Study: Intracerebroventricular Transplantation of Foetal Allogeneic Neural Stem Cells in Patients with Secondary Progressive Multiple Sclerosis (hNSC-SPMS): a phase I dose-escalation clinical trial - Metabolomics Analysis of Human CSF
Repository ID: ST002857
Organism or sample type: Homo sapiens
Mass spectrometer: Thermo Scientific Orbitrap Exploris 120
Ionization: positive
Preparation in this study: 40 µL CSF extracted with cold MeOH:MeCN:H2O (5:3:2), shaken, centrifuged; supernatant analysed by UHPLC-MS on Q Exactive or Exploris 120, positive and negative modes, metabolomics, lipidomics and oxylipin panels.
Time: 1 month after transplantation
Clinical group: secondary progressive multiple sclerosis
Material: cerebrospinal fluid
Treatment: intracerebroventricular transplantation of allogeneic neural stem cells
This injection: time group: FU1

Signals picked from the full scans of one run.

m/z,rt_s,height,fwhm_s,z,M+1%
536.1655,115,3.8e4,2,-,-
175.0342,115,3.0e5,3,-,-
441.2460,115,2.8e5,2,-,-
445.2773,115,1.2e5,2,-,-
135.1169,115,8.9e4,1,-,-
537.1499,115,6.4e4,16,-,-
119.5231,115,6.3e4,8,-,-
199.0965,115,4.8e4,3,-,-
195.1016,115,4.1e4,3,-,-
255.1955,115,3.8e4,6,-,-
299.2581,115,1.9e5,16,-,-
156.9906,115,1.7e5,9,-,-
253.2162,115,1.3e5,15,-,-
155.9936,115,8.7e4,9,-,-
285.2039,115,7.7e4,3,-,-
401.2534,115,6.2e4,3,-,-
213.1486,115,5.5e4,4,-,-
285.1310,115,3.9e4,2,-,-
125.0962,115,3.8e4,1,-,-
171.0139,116,3.9e5,1,-,-
554.1762,116,2.6e5,17,-,-
327.2167,116,1.3e5,1,-,-
520.1391,116,1.2e5,18,-,-
631.1926,116,6.6e4,14,-,-
339.1416,116,5.3e4,4,-,-
353.1573,116,5.1e4,3,-,-
313.1624,116,4.9e4,2,-,-
291.1202,116,4.9e4,5,-,-
628.1952,116,4.3e5,14,-,-
118.5278,116,3.5e5,17,-,-
367.2092,116,2.8e5,2,-,-
110.5205,116,2.2e5,16,-,-
585.2711,116,1.6e5,1,-,-
291.1958,116,1.1e5,1,-,-
116.0152,116,9.8e4,7,-,-
423.2955,116,7.2e4,1,-,-
337.1623,116,5.8e4,7,-,-
209.1536,116,5.7e4,4,-,-
116.5243,116,5.6e4,13,-,-
277.1046,116,5.6e4,3,-,-
309.1309,116,5.3e4,8,-,-
255.1228,116,4.9e4,3,-,-
172.0055,116,4.5e4,10,-,-
153.0546,116,3.8e5,1,-,-
345.2272,116,3.4e5,1,-,-
267.1566,116,3.1e5,2,-,-
158.0634,116,2.6e5,1,-,-
287.0174,116,1.3e5,1,-,-
225.0429,116,1.2e5,1,-,-
265.0354,116,1.2e5,2,-,-
127.1119,116,1.1e5,4,-,-
139.9880,116,1.0e5,12,-,-
227.1642,116,8.4e4,2,-,-
145.1223,116,7.7e4,3,-,-
201.1122,116,6.8e4,6,-,-
223.0938,116,6.6e4,2,-,-
327.2530,116,5.7e4,20,-,-
224.9885,116,4.1e4,14,-,-
99.5124,116,6.3e5,6,-,-
519.1391,116,2.8e5,21,-,-
232.9855,116,2.8e5,1,-,-
172.9563,116,2.4e5,11,-,-
199.1693,116,2.0e5,2,-,-
239.1616,116,1.7e5,2,-,-
195.9934,116,1.4e5,15,-,-
174.9534,116,8.9e4,8,-,-
187.1327,116,5.4e4,1,-,-
90.9768,117,6.8e5,1,-,-
150.0445,117,5.8e5,1,-,-
166.1120,117,4.0e5,1,-,-
159.9692,117,3.9e5,1,-,-
191.0709,117,3.7e5,1,-,-
223.9884,117,3.7e5,19,-,-
169.0347,117,3.6e5,1,-,-
109.5218,117,3.5e5,13,-,-
302.0200,117,3.3e5,1,-,-
140.1071,117,3.2e5,1,-,-
158.9640,117,3.2e5,1,-,-
135.0030,117,2.2e5,1,-,-
207.0867,117,2.0e5,1,-,-
180.9898,117,1.9e5,1,-,-
283.0304,117,1.6e5,2,-,-
110.5188,117,1.5e5,11,-,-
181.9882,117,1.5e5,1,-,-
341.0334,117,1.3e5,2,-,-
186.9810,117,1.3e5,3,-,-
185.9834,117,1.2e5,2,-,-
252.0462,117,9.3e4,1,-,-
183.9878,117,7.9e4,4,-,-
139.9633,117,7.7e4,2,-,-
201.9909,117,7.4e4,2,-,-
636.1480,117,6.5e4,16,-,-
200.0005,117,4.9e4,1,-,-
147.0764,117,4.3e4,9,-,-
174.9567,117,4.3e4,2,-,-
193.1223,117,4.1e4,4,-,-
279.1202,117,2.2e5,2,-,-
192.0506,117,2.1e5,1,-,-
151.0241,117,1.8e5,2,-,-
331.2169,117,1.2e5,1,-,-
235.1329,117,1.1e5,1,-,-
274.1649,117,1.1e5,1,-,-
269.1386,117,9.6e4,7,-,-
111.9685,117,8.3e4,12,-,-
174.0401,117,8.2e4,2,-,-
259.1541,117,7.7e4,7,-,-
160.0968,117,5.6e4,8,-,-
669.1756,117,5.5e4,12,-,-
153.9934,117,4.4e4,11,-,-
165.0910,117,4.4e4,6,-,-
365.1571,117,4.0e4,6,-,-
234.1319,117,3.8e4,4,-,-
130.5334,117,2.6e5,13,-,-
349.2586,117,1.6e5,2,-,-
331.2092,117,1.5e5,1,-,-
330.1629,117,1.3e5,16,-,-
68.9935,117,1.3e5,9,-,-
105.9537,117,1.1e5,17,-,-
331.2480,117,1.1e5,1,-,-
703.2146,117,7.6e4,12,-,-
207.0990,117,7.0e4,2,-,-
126.9721,117,6.5e4,13,-,-
668.1775,117,5.7e4,14,-,-
128.1071,117,5.0e4,6,-,-
709.1676,117,4.5e4,16,-,-
480.1574,117,4.4e4,13,-,-
360.3190,117,4.1e4,4,-,-
109.0226,117,5.9e5,16,-,-
371.2404,117,2.0e5,1,-,-
295.2269,117,1.4e5,1,-,-
313.2373,117,1.2e5,2,-,-
251.1251,117,9.1e4,4,-,-
293.1359,117,7.3e4,6,-,-
89.0598,117,7.1e4,1,-,-
130.0864,117,5.0e4,5,-,-
338.3418,117,4.7e4,18,-,-
295.1883,117,4.2e4,5,-,-
145.9855,118,4.3e5,17,-,-
121.9663,118,4.3e5,17,-,-
107.0705,118,1.8e5,2,-,-
119.0138,118,1.6e5,15,-,-
197.1172,118,7.7e4,4,-,-
192.1746,118,7.0e4,2,-,-
247.2268,118,6.7e4,1,-,-
427.2207,118,6.3e4,16,-,-
303.0584,118,6.0e4,6,-,-
257.1377,118,5.4e4,5,-,-
309.1673,118,5.1e4,9,-,-
243.1955,118,5.0e4,6,-,-
251.2006,118,4.8e4,14,-,-
173.9817,118,3.8e4,2,-,-
177.1274,118,6.9e5,1,-,-
367.2092,118,4.2e5,1,1,17
131.5336,118,2.2e5,14,-,-
159.1168,118,2.1e5,1,-,-
555.1764,118,1.2e5,16,-,-
145.9792,118,7.6e4,15,-,-
239.1279,118,5.1e4,4,-,-
227.1279,118,5.1e4,8,-,-
237.1097,118,4.8e4,1,-,-
207.1591,118,3.7e5,1,-,-
123.9645,118,2.8e5,17,-,-
327.2167,118,2.7e5,1,-,-
629.1956,118,2.4e5,14,1,61
103.9555,118,2.0e5,17,-,-
702.2140,118,1.2e5,9,-,-
267.1201,118,1.1e5,2,-,-
291.1949,118,5.1e4,2,-,-
520.3402,118,5.1e4,2,-,-
243.1591,118,4.6e4,4,-,-
251.1617,119,3.1e5,1,-,-
223.1302,119,7.2e4,2,-,-
211.1693,119,7.0e4,1,-,-
115.0731,119,5.8e5,1,-,-
73.0467,119,2.6e5,1,-,-
91.0575,119,2.0e5,1,-,-
132.5313,119,9.8e4,18,-,-
131.0888,119,9.5e4,1,-,-
521.1356,119,8.8e4,19,-,-
556.1727,119,8.1e4,15,-,-
152.1070,119,7.4e4,1,-,-
281.1357,119,5.7e4,5,-,-
111.0806,119,5.1e4,3,-,-
233.0785,119,2.4e5,1,-,-
179.0637,119,1.4e5,2,-,-
434.3058,119,9.8e4,2,-,-
112.5198,119,8.7e4,3,-,-
249.1096,119,6.7e4,5,-,-
183.0781,119,3.6e5,1,-,-
139.0754,119,1.3e5,1,-,-
217.0811,119,1.1e5,1,-,-
129.1275,119,8.3e4,2,-,-
213.1849,119,5.3e4,4,-,-
363.1777,119,5.2e4,8,-,-
147.9774,119,4.0e4,10,-,-
154.1227,120,3.7e5,1,-,-
230.2479,120,2.9e5,1,-,-
466.3165,120,1.1e5,1,-,-
307.1515,120,6.7e4,7,-,-
336.3262,120,6.0e4,15,-,-
